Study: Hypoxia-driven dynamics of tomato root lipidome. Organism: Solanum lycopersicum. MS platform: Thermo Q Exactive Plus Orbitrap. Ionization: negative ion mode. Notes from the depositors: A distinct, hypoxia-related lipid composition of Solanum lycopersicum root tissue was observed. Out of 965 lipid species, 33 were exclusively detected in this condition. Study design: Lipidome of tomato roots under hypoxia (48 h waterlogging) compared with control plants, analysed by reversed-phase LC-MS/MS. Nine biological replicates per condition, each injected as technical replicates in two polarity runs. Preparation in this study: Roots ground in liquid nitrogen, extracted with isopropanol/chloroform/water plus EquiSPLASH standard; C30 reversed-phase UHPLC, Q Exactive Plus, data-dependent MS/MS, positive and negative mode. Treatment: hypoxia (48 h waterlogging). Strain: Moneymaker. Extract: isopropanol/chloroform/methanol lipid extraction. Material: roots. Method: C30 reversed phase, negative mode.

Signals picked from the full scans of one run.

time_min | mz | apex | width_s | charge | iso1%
2.86 | 143.9357 | 5.8e4 | 65 | - | -
2.89 | 344.0934 | 2.5e5 | 21 | 1 | 22
2.89 | 115.9155 | 1.4e5 | 40 | - | -
2.89 | 480.2734 | 1.2e5 | 13 | 1 | 26
2.89 | 294.1794 | 1.0e5 | 41 | - | -
2.89 | 548.2997 | 6.3e4 | 38 | - | -
2.89 | 173.0083 | 5.4e4 | 18 | - | -
2.92 | 257.9086 | 3.0e5 | 123 | - | -
2.92 | 299.0957 | 1.5e5 | 21 | - | -
2.92 | 328.0986 | 8.1e4 | 19 | - | -
2.92 | 204.8820 | 5.9e4 | 53 | - | -
2.92 | 193.0343 | 5.6e4 | 11 | - | -
2.94 | 585.3048 | 1.7e5 | 22 | 1 | 32
2.94 | 115.9606 | 1.4e5 | 29 | - | -
2.94 | 112.9883 | 9.1e4 | 32 | - | -
2.94 | 203.8832 | 5.5e4 | 78 | - | -
3.00 | 241.9135 | 1.4e5 | 69 | - | -
3.00 | 193.9307 | 1.0e5 | 14 | - | -
3.00 | 116.9315 | 7.5e4 | 43 | - | -
3.00 | 147.9260 | 6.5e4 | 35 | - | -
3.02 | 222.8779 | 1.2e5 | 49 | - | -
3.05 | 699.3813 | 1.6e5 | 30 | 1 | 39
3.05 | 115.9148 | 1.1e5 | 6 | - | -
3.05 | 112.9802 | 7.5e4 | 18 | - | -
3.10 | 480.3093 | 7.3e4 | 27 | - | -
3.10 | 158.8921 | 5.3e4 | 51 | - | -
3.13 | 566.3465 | 2.5e5 | 30 | 1 | 35
3.13 | 115.9151 | 1.4e5 | 40 | - | -
3.13 | 174.9254 | 1.3e5 | 86 | - | -
3.13 | 513.3325 | 7.0e4 | 24 | - | -
3.13 | 112.9976 | 6.0e4 | 8 | - | -
3.18 | 444.1248 | 1.4e5 | 19 | - | -
3.18 | 144.9162 | 1.1e5 | 24 | - | -
3.18 | 112.9801 | 9.2e4 | 30 | - | -
3.18 | 159.0387 | 6.3e4 | 37 | - | -
3.18 | 158.9676 | 6.2e4 | 30 | - | -
3.23 | 130.9278 | 3.5e5 | 45 | - | -
3.23 | 381.2319 | 1.7e5 | 13 | 1 | 27
3.23 | 115.8788 | 1.3e5 | 72 | - | -
3.23 | 148.9380 | 1.3e5 | 101 | - | -
3.23 | 144.8655 | 1.0e5 | 56 | - | -
3.23 | 158.9677 | 6.4e4 | 19 | - | -
3.23 | 150.9800 | 6.0e4 | 84 | - | -
3.23 | 158.9088 | 5.4e4 | 43 | - | -
3.26 | 257.2123 | 1.7e5 | 33 | - | -
3.29 | 144.9783 | 1.0e5 | 47 | - | -
3.29 | 432.2968 | 6.6e4 | 16 | - | -
3.31 | 112.9976 | 6.0e4 | 16 | - | -
3.34 | 572.3844 | 2.4e5 | 27 | - | -
3.34 | 497.2889 | 1.6e5 | 21 | 1 | 24
3.37 | 116.8863 | 7.1e4 | 110 | - | -
3.39 | 144.9284 | 1.2e5 | 45 | - | -
3.39 | 112.9885 | 1.0e5 | 22 | - | -
3.39 | 158.9814 | 7.1e4 | 24 | - | -
3.42 | 159.0400 | 5.5e4 | 13 | - | -
3.45 | 219.1847 | 1.1e5 | 19 | - | -
3.45 | 219.0724 | 1.0e5 | 14 | - | -
3.45 | 425.2583 | 1.0e5 | 11 | - | -
3.47 | 113.0231 | 1.6e5 | 27 | - | -
3.47 | 112.9804 | 8.3e4 | 16 | - | -
3.47 | 158.9670 | 6.6e4 | 67 | - | -
3.47 | 305.8969 | 6.6e4 | 50 | - | -
3.47 | 130.0497 | 5.3e4 | 38 | - | -
3.50 | 136.8905 | 5.1e5 | 10 | - | -
3.50 | 484.3318 | 3.9e5 | 25 | - | -
3.50 | 197.8073 | 1.6e5 | 8 | - | -
3.50 | 478.2942 | 1.5e5 | 29 | - | -
3.50 | 473.2828 | 1.4e5 | 27 | 1 | 32
3.50 | 195.8103 | 1.1e5 | 18 | - | -
3.50 | 127.0389 | 1.0e5 | 21 | - | -
3.50 | 132.8990 | 8.2e4 | 22 | - | -
3.50 | 319.8173 | 7.3e4 | 21 | - | -
3.50 | 137.8906 | 6.6e4 | 17 | - | -
3.50 | 111.0074 | 6.4e4 | 19 | - | -
3.50 | 321.8145 | 5.7e4 | 11 | - | -
3.53 | 135.8937 | 1.5e5 | 30 | - | -
3.53 | 115.9156 | 1.5e5 | 38 | - | -
3.53 | 115.9594 | 1.5e5 | 48 | - | -
3.53 | 179.8915 | 1.4e5 | 29 | - | -
3.53 | 144.9164 | 9.1e4 | 16 | - | -
3.53 | 219.1608 | 8.6e4 | 14 | - | -
3.53 | 277.8748 | 8.4e4 | 29 | - | -
3.53 | 116.9679 | 7.7e4 | 101 | - | -
3.53 | 410.2398 | 6.3e4 | 13 | - | -
3.53 | 821.4188 | 6.2e4 | 27 | - | -
3.53 | 718.4305 | 6.2e4 | 33 | - | -
3.53 | 368.2809 | 5.3e4 | 11 | - | -
3.55 | 468.2999 | 8.2e4 | 11 | - | -
3.55 | 469.2841 | 8.1e4 | 10 | - | -
3.58 | 524.2995 | 2.2e5 | 13 | 1 | 29
3.58 | 119.9307 | 7.1e4 | 25 | - | -
3.61 | 219.1662 | 2.0e5 | 18 | - | -
3.61 | 409.2363 | 1.7e5 | 48 | - | -
3.61 | 580.3625 | 1.2e5 | 16 | 1 | 54
3.61 | 214.9088 | 5.8e4 | 45 | - | -
3.63 | 557.3589 | 2.3e5 | 21 | 1 | 25
3.63 | 320.0787 | 1.2e5 | 6 | - | -
3.63 | 713.3964 | 1.1e5 | 16 | 1 | 48
3.63 | 537.3282 | 1.0e5 | 13 | - | -
3.66 | 219.1640 | 2.4e5 | 18 | - | -
3.66 | 219.0681 | 1.3e5 | 18 | - | -
3.66 | 181.8887 | 5.7e4 | 19 | - | -
3.66 | 415.8817 | 5.5e4 | 29 | - | -
3.71 | 101.9400 | 2.6e5 | 119 | - | -
3.71 | 301.9042 | 1.0e5 | 44 | - | -
3.74 | 144.9286 | 1.0e5 | 14 | - | -
3.77 | 116.9314 | 5.6e4 | 6 | - | -
3.79 | 144.8656 | 9.2e4 | 37 | - | -
3.79 | 116.8861 | 6.7e4 | 36 | - | -
3.81 | 115.9606 | 1.2e5 | 14 | - | -
3.81 | 115.8796 | 1.2e5 | 15 | - | -
3.81 | 193.9307 | 1.0e5 | 63 | - | -
3.81 | 144.9800 | 8.5e4 | 12 | - | -
3.81 | 111.0075 | 7.0e4 | 29 | - | -
3.81 | 112.9460 | 5.8e4 | 11 | - | -
3.84 | 213.9103 | 1.8e5 | 106 | - | -
3.84 | 244.8486 | 1.5e5 | 39 | - | -
3.84 | 197.8560 | 1.0e5 | 58 | - | -
3.84 | 116.9227 | 6.4e4 | 37 | - | -
3.84 | 371.8860 | 6.1e4 | 29 | - | -
3.84 | 116.9689 | 5.8e4 | 12 | - | -
3.86 | 417.8760 | 3.5e5 | 39 | - | -
3.86 | 304.8986 | 2.4e5 | 41 | - | -
3.86 | 144.9162 | 9.8e4 | 8 | - | -
3.86 | 201.8489 | 7.8e4 | 20 | - | -
3.86 | 558.3623 | 6.9e4 | 14 | - | -
3.86 | 112.9977 | 6.8e4 | 17 | - | -
3.94 | 418.8764 | 1.3e5 | 41 | - | -
3.94 | 228.8535 | 1.0e5 | 28 | - | -
3.94 | 116.9238 | 9.3e4 | 28 | - | -
3.94 | 195.9305 | 6.0e4 | 21 | - | -
3.96 | 293.8699 | 1.7e5 | 28 | - | -
3.96 | 197.8073 | 1.2e5 | 9 | - | -
3.96 | 144.9163 | 9.1e4 | 14 | - | -
3.99 | 295.8670 | 5.9e4 | 12 | - | -
4.04 | 115.9152 | 1.4e5 | 42 | - | -
4.07 | 293.2125 | 8.8e4 | 39 | 1 | 26
4.07 | 489.2602 | 6.4e4 | 6 | - | -
4.10 | 339.2330 | 3.0e5 | 11 | 1 | 31
4.10 | 537.1193 | 1.4e5 | 24 | - | -
4.10 | 406.1456 | 1.3e5 | 24 | 1 | 33
4.10 | 158.9086 | 1.1e5 | 20 | - | -
4.10 | 112.9449 | 1.0e5 | 36 | - | -
4.12 | 158.9805 | 1.2e5 | 25 | - | -
4.12 | 112.9879 | 1.0e5 | 35 | - | -
4.12 | 393.1380 | 8.1e4 | 24 | - | -
4.12 | 379.1519 | 6.4e4 | 20 | - | -
4.12 | 437.2057 | 5.3e4 | 22 | - | -
4.15 | 113.9876 | 3.9e5 | 33 | - | -
4.15 | 112.9801 | 1.2e5 | 25 | - | -
4.15 | 193.9307 | 8.7e4 | 19 | - | -
4.15 | 116.9230 | 6.4e4 | 72 | - | -
4.20 | 159.0411 | 9.4e4 | 11 | - | -
4.20 | 144.9280 | 7.3e4 | 17 | - | -
4.23 | 835.4342 | 9.6e4 | 17 | 1 | 54
4.25 | 112.9884 | 1.1e5 | 50 | - | -
4.25 | 538.3156 | 7.1e4 | 13 | 1 | 27
4.25 | 425.1476 | 5.5e4 | 20 | - | -
4.28 | 158.9814 | 1.5e5 | 24 | - | -
4.28 | 158.9104 | 1.2e5 | 19 | - | -
4.28 | 144.9587 | 7.4e4 | 27 | - | -
4.30 | 130.9278 | 3.8e5 | 42 | - | -
4.30 | 536.1177 | 3.1e5 | 24 | - | -
4.30 | 323.2229 | 2.3e5 | 24 | 1 | 20
4.30 | 420.1459 | 1.4e5 | 22 | 1 | 20
4.30 | 654.3599 | 8.4e4 | 10 | - | -
4.30 | 383.2594 | 7.3e4 | 21 | 1 | 36
4.30 | 423.2521 | 6.5e4 | 42 | - | -
4.33 | 160.9783 | 2.8e5 | 25 | - | -
4.33 | 226.9782 | 2.2e5 | 28 | - | -
4.33 | 158.9677 | 1.9e5 | 25 | - | -
4.33 | 159.0391 | 1.5e5 | 13 | - | -
4.33 | 375.1483 | 1.1e5 | 22 | - | -
4.33 | 533.3206 | 5.5e4 | 11 | - | -
4.36 | 158.9690 | 1.6e5 | 24 | - | -
4.36 | 317.2335 | 1.5e5 | 13 | 1 | 23
4.36 | 248.9604 | 8.4e4 | 22 | - | -
4.36 | 370.1454 | 8.4e4 | 24 | - | -
4.36 | 158.9834 | 7.1e4 | 24 | - | -
4.38 | 115.9606 | 1.2e5 | 14 | - | -
4.38 | 597.1888 | 5.5e4 | 22 | - | -
4.41 | 372.1248 | 2.6e5 | 22 | 1 | 21
4.41 | 327.1271 | 2.0e5 | 22 | - | -
4.41 | 193.9308 | 9.8e4 | 30 | - | -
4.41 | 111.0075 | 6.9e4 | 44 | - | -
4.49 | 301.9042 | 1.1e5 | 50 | - | -
4.52 | 116.9238 | 9.5e4 | 56 | - | -
4.52 | 365.2368 | 9.5e4 | 13 | - | -
4.52 | 127.0025 | 5.9e4 | 122 | - | -
4.54 | 115.9153 | 1.3e5 | 17 | - | -
4.57 | 100.9246 | 4.5e5 | 49 | - | -
4.57 | 293.8699 | 9.7e4 | 50 | 1 | 26
4.57 | 179.8915 | 8.3e4 | 25 | - | -
4.57 | 163.8964 | 6.7e4 | 46 | - | -
4.57 | 116.9314 | 6.7e4 | 23 | - | -
4.60 | 737.3972 | 2.1e5 | 14 | 1 | 39
4.60 | 144.9282 | 9.8e4 | 29 | - | -
4.60 | 144.9780 | 8.5e4 | 17 | - | -
4.62 | 130.9278 | 3.2e5 | 14 | - | -
4.62 | 471.3805 | 1.1e5 | 13 | - | -
4.65 | 158.9811 | 6.1e4 | 31 | - | -
4.73 | 297.2437 | 2.3e5 | 30 | 1 | 24
4.73 | 115.8787 | 1.5e5 | 5 | - | -
4.73 | 144.8653 | 9.7e4 | 60 | - | -
4.75 | 173.9254 | 3.6e5 | 53 | - | -
4.75 | 130.9278 | 3.6e5 | 10 | - | -
4.75 | 244.8486 | 1.4e5 | 53 | - | -
4.75 | 116.8859 | 7.6e4 | 44 | - | -
4.75 | 371.8858 | 7.4e4 | 42 | - | -
4.75 | 415.8816 | 6.6e4 | 46 | 1 | 29
4.75 | 119.9307 | 6.5e4 | 28 | - | -
4.78 | 257.9086 | 2.0e5 | 50 | - | -
4.78 | 115.9153 | 1.5e5 | 27 | - | -
4.80 | 115.9607 | 1.2e5 | 20 | - | -
4.80 | 287.9037 | 8.0e4 | 48 | - | -
4.80 | 849.4489 | 6.2e4 | 19 | - | -
4.86 | 116.9315 | 6.8e4 | 20 | - | -
4.91 | 568.3622 | 3.1e5 | 30 | 1 | 29
4.91 | 144.9281 | 8.9e4 | 10 | - | -
4.94 | 115.9155 | 1.4e5 | 26 | - | -
4.94 | 213.9181 | 1.2e5 | 46 | - | -
4.96 | 144.9159 | 1.1e5 | 15 | - | -
5.01 | 398.1402 | 1.1e5 | 12 | 1 | 32
5.01 | 353.1427 | 7.1e4 | 12 | - | -
5.01 | 471.3328 | 5.5e4 | 29 | - | -
5.04 | 228.8535 | 1.1e5 | 46 | - | -
5.04 | 210.9160 | 9.8e4 | 58 | - | -
5.04 | 409.2632 | 5.3e4 | 14 | - | -
5.06 | 100.9245 | 5.3e5 | 18 | - | -
5.06 | 417.8760 | 3.8e5 | 50 | 1 | 42
5.06 | 213.9103 | 2.1e5 | 54 | - | -
5.06 | 193.9307 | 1.0e5 | 21 | - | -
5.06 | 305.8967 | 7.2e4 | 22 | - | -
5.06 | 299.7765 | 6.6e4 | 53 | - | -
5.11 | 480.3098 | 3.7e5 | 13 | 1 | 26
5.16 | 285.2437 | 3.0e5 | 26 | 1 | 17
5.16 | 144.9166 | 1.0e5 | 31 | - | -
5.16 | 144.8671 | 8.4e4 | 16 | - | -
5.16 | 112.9977 | 5.2e4 | 27 | - | -
5.18 | 115.9149 | 1.4e5 | 12 | - | -
5.21 | 386.1406 | 1.7e5 | 11 | 1 | 36
5.24 | 100.9245 | 4.8e5 | 8 | - | -
5.24 | 130.9278 | 4.0e5 | 27 | - | -
5.24 | 115.9593 | 1.6e5 | 8 | - | -
5.24 | 113.0231 | 1.6e5 | 8 | - | -
5.24 | 144.9283 | 1.1e5 | 50 | - | -
5.24 | 116.9682 | 8.5e4 | 78 | - | -
5.24 | 158.9111 | 6.6e4 | 18 | - | -
5.29 | 581.1407 | 9.2e4 | 8 | - | -
5.29 | 239.0595 | 8.3e4 | 6 | - | -
5.29 | 582.1412 | 7.5e4 | 6 | - | -
5.29 | 583.1386 | 6.0e4 | 6 | - | -
5.32 | 112.9450 | 1.1e5 | 33 | - | -
5.32 | 482.9571 | 8.2e4 | 22 | - | -
5.32 | 100.9287 | 6.6e4 | 63 | - | -
5.34 | 779.4076 | 2.8e5 | 10 | 1 | 36
5.34 | 158.9675 | 2.7e5 | 11 | - | -
5.34 | 226.9782 | 2.1e5 | 47 | - | -
5.34 | 165.9781 | 1.6e5 | 17 | - | -
5.34 | 893.3853 | 1.1e5 | 6 | 1 | 64
5.34 | 112.9806 | 1.0e5 | 13 | - | -
5.34 | 536.1389 | 6.6e4 | 18 | - | -
5.37 | 115.9602 | 2.0e5 | 52 | - | -
5.37 | 194.0352 | 1.3e5 | 454 | - | -
5.37 | 158.9662 | 8.8e4 | 40 | - | -
5.37 | 506.3253 | 5.5e4 | 8 | - | -
5.37 | 398.1567 | 5.5e4 | 21 | - | -
5.40 | 113.0230 | 1.8e5 | 24 | - | -
5.40 | 112.9882 | 1.3e5 | 141 | - | -
5.40 | 116.9238 | 9.9e4 | 23 | - | -
5.40 | 193.9308 | 9.1e4 | 50 | - | -
5.40 | 294.9505 | 8.6e4 | 13 | - | -
5.40 | 484.9544 | 7.0e4 | 25 | - | -
5.40 | 457.1137 | 6.2e4 | 18 | - | -
5.40 | 500.9673 | 6.0e4 | 24 | - | -
5.42 | 341.1426 | 1.9e5 | 27 | 1 | 14
5.42 | 498.9702 | 1.1e5 | 21 | - | -
5.42 | 540.1350 | 6.8e4 | 19 | - | -
5.45 | 115.8785 | 1.8e5 | 38 | - | -
5.45 | 261.9142 | 1.1e5 | 29 | - | -
5.45 | 150.9900 | 6.3e4 | 90 | - | -
5.45 | 183.8970 | 6.3e4 | 24 | - | -
5.48 | 147.9201 | 3.3e5 | 252 | - | -
5.48 | 265.1443 | 1.8e5 | 16 | 1 | 20
5.48 | 532.9313 | 6.3e4 | 24 | - | -
5.48 | 257.8566 | 5.4e4 | 24 | - | -
5.50 | 201.8585 | 4.0e5 | 277 | - | -
5.50 | 349.2421 | 2.4e5 | 11 | - | -
5.50 | 375.2754 | 2.3e5 | 11 | 1 | 16
5.50 | 158.9113 | 2.0e5 | 14 | - | -
5.50 | 115.9152 | 1.7e5 | 32 | - | -
5.50 | 132.8990 | 9.1e4 | 24 | - | -
5.50 | 116.8863 | 9.0e4 | 51 | - | -
5.50 | 428.1874 | 7.4e4 | 22 | - | -
5.50 | 132.9722 | 5.7e4 | 60 | - | -
5.50 | 518.9153 | 5.3e4 | 24 | - | -
5.53 | 130.9278 | 4.7e5 | 61 | - | -
5.53 | 158.9680 | 3.0e5 | 21 | - | -
5.53 | 260.8991 | 2.6e5 | 25 | - | -
5.53 | 429.1950 | 1.9e5 | 10 | - | -
5.53 | 220.8770 | 1.3e5 | 21 | - | -
5.53 | 148.9380 | 1.2e5 | 216 | - | -
5.53 | 408.3352 | 9.5e4 | 13 | - | -
5.53 | 116.9312 | 9.4e4 | 26 | - | -
5.53 | 115.9249 | 9.0e4 | 96 | - | -
5.53 | 224.8800 | 8.6e4 | 16 | - | -
5.53 | 232.0436 | 7.5e4 | 19 | - | -
5.53 | 462.2546 | 6.8e4 | 8 | - | -
5.53 | 107.9249 | 6.8e4 | 14 | - | -
5.53 | 530.9343 | 5.8e4 | 18 | - | -
5.53 | 158.9941 | 5.7e4 | 21 | - | -
5.53 | 260.9051 | 5.7e4 | 24 | - | -
5.53 | 340.9406 | 5.4e4 | 14 | - | -
5.56 | 377.1640 | 3.7e5 | 11 | 1 | 22
5.56 | 395.1532 | 2.3e5 | 19 | 1 | 23
5.56 | 658.3910 | 2.2e5 | 10 | 1 | 51
5.56 | 222.8779 | 2.1e5 | 18 | - | -
5.56 | 144.9587 | 1.6e5 | 22 | - | -
5.56 | 383.2595 | 1.5e5 | 24 | 1 | 26
5.56 | 427.1638 | 1.5e5 | 18 | 1 | 40
5.56 | 665.3583 | 1.5e5 | 10 | 1 | 41
5.56 | 216.8792 | 1.3e5 | 21 | - | -
5.56 | 414.1273 | 1.0e5 | 19 | - | -
5.56 | 190.8877 | 9.9e4 | 22 | - | -
5.56 | 577.0915 | 7.4e4 | 21 | - | -
5.56 | 643.1791 | 7.3e4 | 21 | - | -
5.56 | 307.9044 | 7.2e4 | 53 | - | -
5.56 | 223.0457 | 7.0e4 | 14 | - | -
5.56 | 142.9794 | 6.1e4 | 22 | - | -
5.56 | 192.8897 | 5.8e4 | 14 | - | -
5.56 | 112.9975 | 5.8e4 | 14 | - | -
5.56 | 201.0763 | 5.5e4 | 53 | - | -
5.56 | 534.9281 | 5.4e4 | 21 | - | -
5.56 | 494.9761 | 5.3e4 | 26 | - | -
5.58 | 538.1334 | 5.1e5 | 21 | 1 | 42
5.58 | 158.9091 | 2.7e5 | 22 | - | -
5.58 | 248.9604 | 1.6e5 | 21 | - | -
5.58 | 559.4731 | 1.6e5 | 10 | 1 | 26
5.58 | 422.1618 | 1.6e5 | 21 | - | -
5.58 | 496.9731 | 1.1e5 | 25 | - | -
5.58 | 408.1611 | 6.8e4 | 26 | - | -
5.58 | 280.8983 | 6.5e4 | 24 | - | -
5.58 | 510.9883 | 6.0e4 | 13 | - | -
5.58 | 463.0122 | 5.5e4 | 21 | - | -
5.61 | 159.0383 | 1.7e5 | 16 | - | -
5.64 | 591.2614 | 1.2e5 | 21 | - | -
5.64 | 112.9796 | 9.8e4 | 12 | - | -
5.66 | 313.2387 | 1.6e5 | 30 | 1 | 23
5.69 | 115.9227 | 1.6e5 | 57 | - | -
5.69 | 386.1404 | 1.5e5 | 9 | 1 | 27
5.74 | 116.9238 | 1.0e5 | 18 | - | -
5.74 | 144.9281 | 1.0e5 | 31 | - | -
5.77 | 115.8791 | 1.4e5 | 13 | - | -
5.77 | 112.9801 | 9.0e4 | 23 | - | -
5.77 | 144.8661 | 8.8e4 | 13 | - | -
5.79 | 190.9205 | 1.4e5 | 60 | 1 | 18
5.79 | 159.0401 | 9.9e4 | 25 | - | -
5.84 | 341.2698 | 8.3e4 | 10 | - | -
5.86 | 457.3175 | 7.7e4 | 26 | 1 | 34
5.94 | 299.2594 | 1.4e5 | 23 | - | -
5.97 | 144.9161 | 9.5e4 | 23 | - | -
5.97 | 116.9237 | 9.2e4 | 13 | - | -
5.97 | 494.3258 | 5.6e4 | 8 | - | -
5.97 | 163.9209 | 5.5e4 | 58 | - | -
5.99 | 119.9307 | 6.1e4 | 40 | - | -
6.02 | 115.9152 | 1.3e5 | 25 | - | -
6.02 | 179.8916 | 5.4e4 | 35 | - | -
6.05 | 301.9042 | 9.0e4 | 57 | - | -
6.05 | 305.8970 | 5.4e4 | 50 | - | -
6.07 | 144.8661 | 8.9e4 | 19 | - | -
6.07 | 144.9771 | 5.6e4 | 11 | - | -
6.10 | 343.2491 | 8.9e4 | 13 | - | -
6.10 | 214.9088 | 6.3e4 | 54 | - | -
6.12 | 665.3578 | 1.5e5 | 11 | 1 | 37
6.15 | 210.9159 | 1.0e5 | 58 | - | -
6.18 | 176.9124 | 4.4e5 | 6 | - | -
6.18 | 116.9237 | 1.1e5 | 8 | - | -
6.18 | 112.9977 | 5.5e4 | 8 | - | -
6.20 | 100.9245 | 4.7e5 | 19 | - | -
6.20 | 552.3310 | 9.4e4 | 12 | 1 | 33
6.23 | 144.9283 | 1.0e5 | 20 | - | -
6.25 | 418.8763 | 1.8e5 | 46 | - | -
6.28 | 144.9791 | 9.1e4 | 23 | - | -
6.28 | 299.7764 | 8.2e4 | 43 | - | -
6.31 | 438.1717 | 8.5e4 | 11 | 1 | 35
6.31 | 393.1741 | 6.8e4 | 18 | - | -
6.33 | 173.9254 | 2.5e5 | 57 | - | -
6.33 | 304.8986 | 2.2e5 | 57 | - | -
6.33 | 144.9163 | 1.0e5 | 26 | - | -
6.33 | 471.3328 | 9.9e4 | 29 | 1 | 32
6.33 | 419.8756 | 8.2e4 | 42 | - | -
6.33 | 191.9188 | 5.3e4 | 60 | - | -
6.36 | 762.4354 | 5.7e4 | 14 | - | -
6.36 | 401.8808 | 5.6e4 | 39 | - | -
6.40 | 257.9086 | 1.9e5 | 45 | - | -
6.42 | 116.8862 | 7.2e4 | 34 | - | -
6.45 | 100.9246 | 4.5e5 | 31 | - | -
6.45 | 115.8791 | 1.4e5 | 48 | - | -
6.45 | 115.9160 | 1.4e5 | 16 | - | -
6.45 | 287.9037 | 7.2e4 | 48 | - | -
